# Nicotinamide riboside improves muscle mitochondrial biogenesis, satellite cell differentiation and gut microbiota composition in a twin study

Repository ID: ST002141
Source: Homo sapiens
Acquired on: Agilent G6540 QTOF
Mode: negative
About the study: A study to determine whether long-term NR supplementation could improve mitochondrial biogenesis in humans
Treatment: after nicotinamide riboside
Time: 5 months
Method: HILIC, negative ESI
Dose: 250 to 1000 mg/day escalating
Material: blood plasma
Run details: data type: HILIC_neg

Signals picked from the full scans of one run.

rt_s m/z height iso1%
412 468.991 8.2e2 -
413 404.999 9.5e2 -
413 246.991 8.5e2 -
413 438.998 8.5e2 -
413 647.003 8.4e2 -
413 350.992 8.1e2 -
413 391.000 1.0e3 -
413 344.991 1.0e3 -
413 458.992 8.6e2 -
414 406.995 9.0e2 -
414 378.999 9.6e2 -
414 795.004 9.0e2 -
414 266.990 8.1e2 -
415 532.993 1.0e3 -
415 436.996 8.1e2 -
416 324.993 1.2e3 -
416 318.987 9.2e2 -
416 424.990 8.8e2 -
416 416.996 1.1e3 -
416 520.996 9.2e2 -
416 508.987 8.9e2 -
417 226.996 9.8e2 -
417 392.990 9.7e2 -
417 374.993 1.2e3 -
417 368.991 9.7e2 -
419 584.994 1.0e3 -
419 508.997 1.0e3 -
419 593.006 1.1e3 -
419 486.997 8.9e2 -
419 350.989 8.4e2 -
419 390.995 8.2e2 -
420 570.996 8.7e2 -
420 362.993 8.5e2 -
420 314.994 8.4e2 -
420 419.000 8.8e2 -
420 426.989 8.2e2 -
420 354.999 8.1e2 -
421 256.987 8.8e2 -
421 296.997 8.5e2 -
422 294.986 1.1e3 -
422 452.995 9.1e2 -
422 562.998 8.7e2 -
422 727.004 8.3e2 -
423 502.995 9.1e2 -
423 372.996 8.3e2 -
424 598.999 8.9e2 -
424 781.006 9.6e2 -
424 438.993 8.9e2 -
425 332.996 9.5e2 -
425 400.997 8.3e2 -
425 360.996 8.1e2 -
425 536.999 1.0e3 -
425 294.984 9.2e2 -
425 531.001 8.1e2 -
425 368.990 8.1e2 -
425 334.993 8.1e2 -
425 484.995 8.1e2 -
426 420.996 9.5e2 -
426 468.995 8.1e2 -
427 500.995 9.8e2 -
427 548.998 8.9e2 -
427 436.997 1.1e3 -
427 449.001 8.9e2 -
427 259.000 8.8e2 -
427 483.001 8.1e2 -
428 472.997 8.4e2 -
428 490.995 8.3e2 -
428 378.996 8.2e2 -
428 628.998 8.1e2 -
429 461.002 8.6e2 -
430 374.990 1.1e3 -
430 484.999 8.1e2 -
430 318.983 1.2e3 -
430 486.998 9.6e2 -
430 534.996 8.3e2 -
431 358.997 1.0e3 -
431 467.001 1.0e3 -
431 368.988 9.2e2 -
432 318.989 1.1e3 -
432 549.000 9.0e2 -
432 555.006 8.1e2 -
433 342.999 9.5e2 -
434 408.993 1.0e3 -
434 382.997 8.3e2 -
435 448.991 8.7e2 -
435 400.992 9.7e2 -
435 356.999 9.2e2 -
436 404.998 9.5e2 -
436 268.986 1.0e3 -
436 505.001 9.5e2 -
436 394.991 9.5e2 -
437 434.993 9.6e2 -
437 584.994 9.1e2 -
437 259.003 8.5e2 -
437 602.994 8.2e2 -
438 452.997 8.9e2 -
438 376.992 8.9e2 -
438 226.993 8.5e2 -
438 669.004 8.9e2 -
438 635.000 8.6e2 -
439 536.996 9.1e2 -
439 569.003 8.2e2 -
439 442.996 8.7e2 -
439 268.989 8.6e2 -
439 372.991 8.3e2 -
440 350.993 1.2e3 -
440 358.995 1.2e3 -
440 300.995 8.1e2 -
440 631.002 8.1e2 -
441 326.991 1.2e3 -
441 458.991 1.1e3 -
441 344.987 1.1e3 -
441 460.990 9.2e2 -
441 294.987 1.1e3 -
441 450.994 1.0e3 -
441 645.001 8.4e2 -
442 376.988 9.9e2 -
442 440.999 9.9e2 -
442 480.992 8.8e2 -
442 540.996 8.3e2 -
442 418.995 1.1e3 -
442 406.993 9.1e2 -
443 610.995 8.8e2 -
444 596.997 1.0e3 -
444 751.000 9.4e2 -
444 432.993 9.0e2 -
444 586.999 8.2e2 -
445 554.999 8.8e2 -
445 390.999 8.6e2 -
446 484.999 8.8e2 -
446 286.991 8.1e2 -
446 368.994 9.0e2 -
447 454.998 9.0e2 -
447 280.986 8.8e2 -
447 416.997 8.2e2 -
447 380.999 8.1e2 -
447 450.995 9.5e2 -
447 514.998 8.1e2 -
448 308.998 1.1e3 -
449 344.984 9.0e2 -
449 376.994 8.8e2 -
449 600.997 8.5e2 -
450 518.997 9.4e2 -
450 307.000 8.6e2 -
450 394.993 8.4e2 -
451 407.000 9.0e2 -
452 160.842 9.1e2 -
453 450.990 9.7e2 -
454 272.959 8.4e2 -
455 374.990 1.3e3 -
456 162.839 1.2e3 -
456 338.992 9.1e2 -
457 534.999 1.0e3 -
457 356.990 1.0e3 -
457 256.986 1.0e3 -
457 132.869 8.9e2 -
457 512.996 8.2e2 -
457 244.987 1.2e3 -
457 643.005 8.9e2 -
457 436.992 8.5e2 -
458 548.997 9.5e2 -
458 482.991 9.0e2 -
458 391.000 1.1e3 -
458 463.002 9.5e2 -
458 268.987 9.5e2 -
459 348.995 1.2e3 -
459 472.996 8.9e2 -
460 368.989 9.7e2 -
460 701.011 8.8e2 -
460 755.005 8.8e2 -
460 384.994 1.2e3 -
460 322.995 1.1e3 -
460 350.991 1.0e3 -
460 452.992 9.7e2 -
460 240.991 9.7e2 -
461 432.994 1.2e3 -
461 484.992 9.4e2 -
461 288.995 8.8e2 -
461 400.991 8.5e2 -
461 514.992 8.2e2 -
461 326.990 1.2e3 -
461 516.996 8.9e2 -
462 314.991 9.5e2 -
462 300.993 9.4e2 -
462 388.997 8.1e2 -
464 504.999 1.0e3 -
465 595.000 8.9e2 -
465 637.000 8.8e2 -
466 307.000 9.7e2 -
466 452.998 9.4e2 -
468 406.995 1.2e3 -
468 490.995 1.1e3 -
468 396.991 9.2e2 -
468 418.993 8.6e2 -
468 386.991 8.3e2 -
468 572.993 9.6e2 -
468 422.998 8.9e2 -
469 344.985 9.6e2 -
469 414.998 9.4e2 -
469 322.990 8.4e2 -
469 564.995 8.3e2 -
469 292.987 9.2e2 -
469 514.999 9.1e2 -
470 632.994 9.5e2 -
470 390.996 9.3e2 -
470 604.998 8.4e2 -
471 408.992 1.1e3 -
471 424.989 8.5e2 -
471 451.001 1.1e3 -
471 637.007 8.2e2 -
472 480.990 9.7e2 -
472 322.994 8.5e2 -
472 452.997 8.5e2 -
472 647.002 9.9e2 -
472 544.995 9.2e2 -
472 458.995 8.7e2 -
473 679.000 8.6e2 -
473 776.999 8.5e2 -
474 326.993 1.1e3 -
474 444.991 8.6e2 -
474 336.994 8.1e2 -
474 688.997 8.6e2 -
474 180.989 8.2e2 -
475 336.859 8.3e2 -
475 608.995 8.1e2 -
475 548.999 8.1e2 -
476 633.001 9.4e2 -
476 558.986 9.4e2 -
476 584.996 8.3e2 -
477 376.992 1.1e3 -
477 524.992 9.2e2 -
477 458.989 1.1e3 -
477 450.994 8.5e2 -
477 721.007 8.1e2 -
477 346.994 8.1e2 -
478 481.000 9.3e2 -
478 580.997 8.9e2 -
479 294.987 1.0e3 -
479 454.998 8.7e2 -
479 500.998 8.2e2 -
479 416.998 9.5e2 -
479 300.993 8.3e2 -
480 324.991 1.1e3 -
480 466.997 9.5e2 -
480 388.994 8.4e2 -
480 586.999 9.5e2 -
480 633.002 8.1e2 -
481 422.998 1.1e3 -
481 470.992 9.9e2 -
481 522.997 8.9e2 -
481 600.997 8.4e2 -
482 318.985 1.1e3 -
482 567.001 8.2e2 -
482 597.008 8.2e2 -
483 514.996 1.0e3 -
483 408.993 1.0e3 -
483 334.994 8.4e2 -
483 376.991 8.1e2 -
483 736.997 8.1e2 -
483 276.993 1.2e3 -
483 440.996 1.1e3 -
483 453.000 8.3e2 -
484 535.008 8.9e2 -
485 160.843 8.2e2 -
487 132.868 9.2e2 -
487 473.001 8.6e2 -
491 244.988 1.0e3 -
491 318.987 9.2e2 -
491 316.991 8.3e2 -
493 134.866 8.9e2 -
494 400.997 9.3e2 -
494 186.104 9.6e2 -
494 396.993 9.0e2 -
494 456.993 9.0e2 -
494 386.991 8.4e2 -
496 350.991 9.7e2 -
497 226.994 8.8e2 -
497 436.993 8.3e2 -
497 294.985 9.9e2 -
497 787.002 8.3e2 -
498 268.987 9.9e2 -
499 324.991 1.3e3 -
499 523.005 8.6e2 -
499 450.990 8.2e2 -
499 388.995 8.3e2 -
500 454.999 9.7e2 -
500 382.996 8.9e2 -
500 518.996 8.4e2 -
500 162.839 8.1e2 -
501 506.995 9.5e2 -
501 520.998 8.5e2 -
502 568.991 8.4e2 -
503 326.992 1.1e3 -
503 376.984 9.6e2 -
503 559.000 8.5e2 -
504 485.000 8.3e2 -
504 336.991 8.5e2 -
504 605.002 8.4e2 -
504 406.990 8.3e2 -
504 418.990 8.3e2 -
505 406.996 8.6e2 -
505 244.987 8.3e2 -
505 338.992 1.1e3 -
505 489.000 9.2e2 -
505 350.992 9.2e2 -
505 436.999 8.5e2 -
506 374.990 1.2e3 -
507 370.996 9.1e2 -
507 242.988 8.3e2 -
507 482.992 9.3e2 -
509 569.006 8.1e2 -
510 755.004 8.4e2 -
512 396.995 9.3e2 -
512 262.993 1.0e3 -
512 422.999 9.5e2 -
513 522.993 9.8e2 -
513 296.995 9.0e2 -
513 424.989 8.6e2 -
513 663.006 8.5e2 -
513 390.997 8.9e2 -
513 340.997 8.6e2 -
513 268.990 8.4e2 -
514 532.999 9.1e2 -
514 244.990 8.8e2 -
514 572.999 8.6e2 -
515 356.996 1.2e3 -
515 350.994 9.1e2 -
515 406.994 9.1e2 -
515 382.998 8.7e2 -
515 780.999 8.7e2 -
515 420.994 8.4e2 -
515 434.995 8.3e2 -
515 426.992 8.7e2 -
516 400.995 9.2e2 -
516 368.984 8.9e2 -
516 372.991 8.5e2 -
516 490.995 8.2e2 -
517 379.001 1.2e3 -
518 444.994 8.5e2 -
518 534.999 8.2e2 -
518 488.990 8.2e2 -
518 514.998 8.1e2 -
518 326.994 8.3e2 -
519 244.987 1.2e3 -
519 529.004 9.1e2 -
519 456.992 1.1e3 -
519 482.995 9.3e2 -
519 318.989 8.4e2 -
521 376.988 1.0e3 -
521 484.991 8.5e2 -
522 306.995 8.8e2 -
523 388.998 8.3e2 -
523 500.996 8.2e2 -
523 366.999 8.1e2 -
523 338.996 8.1e2 -
523 408.993 1.2e3 -
523 715.002 9.4e2 -
523 418.996 8.6e2 -
523 485.002 8.4e2 -
523 637.000 8.3e2 -
524 324.990 9.2e2 -
524 258.998 8.8e2 -
524 597.003 8.2e2 -
525 438.999 8.3e2 -
526 286.992 1.0e3 -
526 599.003 9.1e2 -
526 376.991 9.1e2 -
526 517.003 9.2e2 -
527 326.990 1.1e3 -
527 458.991 1.0e3 -
528 218.988 1.0e3 -
528 585.003 9.7e2 -
528 410.994 8.8e2 -
528 468.994 8.3e2 -
529 324.993 9.4e2 -
529 614.994 8.5e2 -
529 602.999 8.3e2 -
529 259.000 8.1e2 -
530 450.993 8.5e2 -
530 581.003 8.5e2 -
531 472.999 9.0e2 -
531 613.008 8.3e2 -
532 318.984 1.1e3 -
533 490.995 1.2e3 -
533 502.993 9.4e2 -
534 440.996 1.2e3 -
534 382.994 1.0e3 -
534 456.994 1.1e3 -
534 486.993 8.9e2 -
534 383.000 8.3e2 -
535 326.989 1.1e3 -
535 322.994 9.5e2 -
535 415.000 8.3e2 -
535 376.987 8.2e2 -
536 605.003 1.0e3 -
536 300.995 8.5e2 -
537 416.998 1.0e3 -
537 512.997 8.2e2 -
537 306.998 9.3e2 -
537 438.996 8.4e2 -
